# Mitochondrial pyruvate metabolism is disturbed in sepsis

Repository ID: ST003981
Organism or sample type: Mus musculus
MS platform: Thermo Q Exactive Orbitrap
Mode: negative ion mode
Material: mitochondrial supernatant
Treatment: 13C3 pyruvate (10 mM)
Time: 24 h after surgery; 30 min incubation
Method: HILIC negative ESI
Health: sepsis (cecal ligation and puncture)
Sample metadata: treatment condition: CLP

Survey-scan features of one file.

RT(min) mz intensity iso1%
28.99 336.300 3.3e5 -
29.00 417.274 4.0e5 -
29.00 866.586 3.5e5 -
29.03 295.226 1.0e6 -
29.03 213.074 3.9e5 -
29.04 311.269 1.1e6 -
29.04 405.275 4.3e5 -
29.05 332.221 6.7e5 -
29.05 477.297 3.4e5 -
29.07 466.365 5.3e5 -
29.08 310.176 4.1e6 -
29.09 441.296 1.7e6 -
29.10 199.170 2.3e6 13
29.10 221.154 1.4e6 16
29.10 336.253 1.4e6 -
29.10 346.258 9.7e5 -
29.10 347.232 5.7e5 -
29.10 213.074 3.9e5 -
29.11 465.333 1.8e6 -
29.11 437.338 1.4e6 31
29.11 531.344 3.3e5 -
29.12 433.306 2.1e6 -
29.12 99.009 7.2e5 -
29.12 475.317 6.1e5 -
29.12 493.328 5.4e5 -
29.13 442.299 4.3e5 -
29.14 466.336 5.3e5 -
29.14 265.228 3.1e5 -
29.15 495.307 3.0e5 -
29.16 425.301 9.1e6 25
29.16 427.317 9.8e5 -
29.16 367.295 6.3e5 -
29.16 309.163 3.4e5 -
29.16 434.302 3.3e5 -
29.16 309.165 3.0e5 -
29.17 311.177 3.8e5 -
29.17 458.322 3.7e5 -
29.17 293.211 3.0e5 -
29.18 340.247 9.8e5 -
29.18 434.310 5.6e5 -
29.18 436.289 3.1e5 -
29.18 412.288 3.0e5 -
29.19 403.253 3.2e5 -
29.20 401.256 1.1e6 -
29.20 373.269 4.6e5 -
29.20 346.284 3.0e5 -
29.21 99.009 7.4e5 -
29.21 279.162 4.9e5 -
29.21 207.051 3.3e5 -
29.22 313.237 5.5e5 -
29.23 400.306 5.2e5 -
29.23 421.342 3.9e5 -
29.23 212.080 3.4e5 -
29.23 329.251 1.1e6 -
29.24 268.227 1.9e6 18
29.24 234.113 8.9e5 -
29.25 284.222 5.1e6 -
29.26 328.248 5.9e6 -
29.26 372.293 1.8e6 -
29.26 330.227 1.8e6 -
29.26 488.349 7.7e5 33
29.26 258.206 5.9e5 -
29.26 325.284 5.6e5 -
29.26 403.236 4.4e5 -
29.26 500.370 3.4e5 -
29.26 507.344 3.3e5 -
29.26 592.433 3.0e5 -
29.27 427.280 3.2e6 26
29.27 385.305 1.3e6 -
29.27 180.176 4.0e5 -
29.27 433.343 3.3e5 -
29.28 278.223 8.8e5 -
29.28 99.009 7.3e5 -
29.29 371.290 8.0e6 -
29.29 252.160 2.1e6 -
29.29 334.237 2.0e6 21
29.29 285.225 8.6e5 -
29.29 447.322 7.3e5 36
29.29 102.056 3.6e5 -
29.29 331.230 3.3e5 -
29.29 360.237 3.2e5 -
29.29 407.267 3.2e5 -
29.31 423.285 1.2e6 28
29.32 236.129 3.6e5 -
29.32 281.186 3.3e5 -
29.34 412.269 1.5e6 23
29.35 365.279 2.2e6 24
29.35 436.390 4.2e5 -
29.36 494.396 4.0e5 -
29.36 347.268 3.7e5 -
29.36 214.081 3.3e5 -
29.38 494.359 3.5e5 -
29.39 256.191 3.0e5 -
29.39 253.163 3.0e5 -
29.41 183.139 4.8e5 -
29.42 386.289 4.1e6 24
29.42 309.253 5.1e5 -
29.42 470.359 3.5e5 -
29.42 355.205 3.5e5 -
29.43 390.263 3.2e5 -
